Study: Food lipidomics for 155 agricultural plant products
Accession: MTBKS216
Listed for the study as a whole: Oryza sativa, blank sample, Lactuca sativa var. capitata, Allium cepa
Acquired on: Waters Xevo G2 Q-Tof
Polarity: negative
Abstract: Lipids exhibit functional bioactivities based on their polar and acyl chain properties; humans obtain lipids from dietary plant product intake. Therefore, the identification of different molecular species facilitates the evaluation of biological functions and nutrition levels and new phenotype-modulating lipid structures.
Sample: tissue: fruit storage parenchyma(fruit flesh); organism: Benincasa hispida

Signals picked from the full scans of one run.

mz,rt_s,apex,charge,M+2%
160.844,11,4.4e2,-,-
195.903,11,4.1e2,-,-
164.835,11,3.4e2,-,-
178.983,11,2.7e2,-,-
136.051,11,2.0e2,-,-
107.024,11,3.4e2,-,-
161.855,11,1.6e2,-,-
324.716,12,1.6e2,-,-
205.839,12,3.0e2,-,-
322.719,12,3.0e2,-,-
125.874,12,3.5e2,-,-
134.867,12,3.1e2,-,-
134.035,12,1.6e2,-,-
168.888,12,4.8e2,-,-
182.036,13,1.7e2,-,-
341.053,13,3.3e2,-,-
299.002,13,2.3e2,-,-
163.052,13,1.8e2,-,-
137.016,13,2.4e2,-,-
168.991,14,2.9e2,-,-
230.042,14,5.5e2,-,-
356.119,14,1.8e2,-,-
125.028,16,5.2e2,-,-
147.029,16,4.8e2,-,-
171.032,16,3.9e2,-,-
369.108,16,2.4e2,-,-
302.051,19,3.6e2,-,-
182.835,20,3.1e2,-,-
191.019,21,4.7e2,-,-
257.027,21,3.8e2,-,-
206.975,21,3.1e2,-,-
267.946,21,3.6e2,-,-
136.051,22,5.3e2,-,-
303.925,22,4.4e2,-,-
132.866,22,3.1e2,-,-
106.045,22,2.8e2,-,-
162.840,22,4.3e2,-,-
320.717,23,4.3e2,-,-
199.806,23,2.7e2,-,-
322.714,23,5.2e2,-,-
221.846,23,4.3e2,-,-
257.825,23,3.4e2,-,-
255.825,23,3.0e2,-,-
170.886,23,2.0e2,-,-
182.953,24,3.1e2,-,-
137.009,24,2.3e2,-,-
341.046,24,1.8e2,-,-
168.887,24,4.4e2,-,-
107.025,24,3.2e2,-,-
178.979,24,4.6e2,-,-
125.875,24,2.4e2,-,-
136.864,24,1.7e2,-,-
146.938,25,4.6e2,-,-
189.858,25,3.6e2,-,-
232.769,25,3.6e2,-,-
206.972,25,4.9e2,-,-
210.949,25,5.4e2,-,-
180.928,25,4.9e2,-,-
136.860,25,2.8e2,-,-
256.955,26,1.8e2,-,-
214.882,26,4.9e2,-,-
136.868,26,3.8e2,-,-
191.858,26,1.8e2,-,-
141.870,26,3.1e2,-,-
144.884,26,2.2e2,-,-
324.714,27,3.8e2,-,-
134.869,27,3.3e2,-,-
320.715,27,2.7e2,-,-
148.052,27,2.6e2,-,-
122.894,27,2.0e2,-,-
123.056,27,1.8e2,-,-
322.710,28,4.8e2,-,-
195.909,28,2.5e2,-,-
137.009,28,2.4e2,-,-
136.048,28,2.1e2,-,-
341.047,28,3.5e2,-,-
160.846,28,3.3e2,-,-
143.865,28,1.8e2,-,-
261.900,28,2.9e2,-,-
134.039,28,2.1e2,-,-
142.881,29,5.0e2,-,-
121.044,29,3.4e2,-,-
206.973,29,3.1e2,-,-
100.933,29,1.8e2,-,-
257.819,29,4.4e2,-,-
199.806,29,3.2e2,-,-
322.721,29,2.1e2,-,-
261.895,29,2.0e2,-,-
125.872,30,2.3e2,-,-
127.873,30,1.6e2,-,-
134.869,30,1.6e2,-,-
318.723,30,1.6e2,-,-
243.903,30,2.8e2,-,-
178.973,30,1.9e2,-,-
253.146,30,1.9e2,-,-
142.043,30,1.9e2,-,-
305.937,30,1.6e2,-,-
324.708,31,1.8e2,-,-
320.717,31,4.2e2,-,-
255.824,31,4.8e2,-,-
182.921,31,2.0e2,-,-
1043.527,32,2.4e2,1,-
257.821,32,4.1e2,-,-
210.949,32,3.6e2,-,-
239.068,32,2.5e2,-,-
297.878,32,2.2e2,-,-
162.840,32,4.9e2,-,-
144.882,32,2.9e2,-,-
148.053,32,2.5e2,-,-
160.845,32,3.8e2,-,-
160.841,33,3.8e2,-,-
261.892,33,3.0e2,-,-
263.882,33,1.9e2,-,-
102.950,33,1.6e2,-,-
339.919,33,1.6e2,-,-
141.871,33,3.9e2,-,-
259.815,33,2.0e2,-,-
206.980,33,3.0e2,-,-
168.886,34,3.5e2,-,-
243.901,34,3.6e2,-,-
178.978,34,2.7e2,-,-
136.054,35,1.9e2,-,-
256.959,35,1.7e2,-,-
199.804,35,4.2e2,-,-
134.866,35,3.2e2,-,-
243.897,35,3.0e2,-,-
106.044,35,2.6e2,-,-
318.716,35,1.8e2,-,-
206.973,35,3.7e2,-,-
160.841,36,4.2e2,-,-
195.905,36,1.8e2,-,-
320.713,36,3.2e2,-,-
221.846,36,4.6e2,-,-
136.050,37,1.6e2,-,-
162.838,37,4.5e2,-,-
257.824,37,3.9e2,-,-
322.716,37,3.5e2,-,-
132.866,37,2.8e2,-,-
125.873,37,2.3e2,-,-
180.841,37,5.4e2,-,-
187.864,37,5.0e2,-,-
1044.548,37,2.8e2,-,-
142.882,37,1.7e2,-,-
106.046,37,1.7e2,-,-
303.942,38,3.8e2,-,-
160.842,38,3.6e2,-,-
134.040,38,2.5e2,-,-
261.897,38,3.7e2,-,-
168.890,38,3.0e2,-,-
144.883,38,2.7e2,-,-
100.936,38,2.5e2,-,-
189.862,38,3.5e2,-,-
162.844,39,2.1e2,-,-
210.951,39,4.0e2,-,-
134.866,39,2.3e2,-,-
320.724,39,2.3e2,-,-
137.011,39,3.6e2,-,-
210.947,39,3.3e2,-,-
259.818,39,2.3e2,-,-
195.907,39,1.6e2,-,-
257.821,40,4.0e2,-,-
206.972,40,3.0e2,-,-
1043.535,40,2.2e2,-,-
168.887,40,2.1e2,-,-
141.872,40,1.7e2,-,-
261.892,40,2.6e2,-,-
100.933,40,1.8e2,-,-
125.871,41,4.8e2,-,-
141.867,41,2.2e2,-,-
176.849,41,5.1e2,-,-
148.053,41,2.0e2,-,-
199.809,41,4.5e2,-,-
223.839,41,3.2e2,-,-
116.026,41,2.3e2,-,-
297.871,41,2.0e2,-,-
189.859,42,2.9e2,-,-
168.890,42,3.7e2,-,-
178.981,42,5.0e2,-,-
106.041,42,2.0e2,-,-
261.897,42,3.2e2,-,-
178.971,42,1.7e2,-,-
144.886,43,3.0e2,-,-
130.040,43,2.1e2,-,-
100.931,43,1.7e2,-,-
123.057,43,2.1e2,-,-
134.866,43,2.7e2,-,-
256.956,43,2.5e2,-,-
293.179,44,4.6e2,-,-
178.977,44,5.3e2,-,-
303.945,44,1.6e2,-,-
320.719,44,4.2e2,-,-
187.868,44,3.3e2,-,-
214.880,44,2.6e2,-,-
144.879,44,1.9e2,-,-
322.718,45,3.2e2,-,-
187.861,45,4.2e2,-,-
205.840,45,1.9e2,-,-
223.846,45,1.7e2,-,-
132.871,45,1.6e2,-,-
243.899,46,2.7e2,-,-
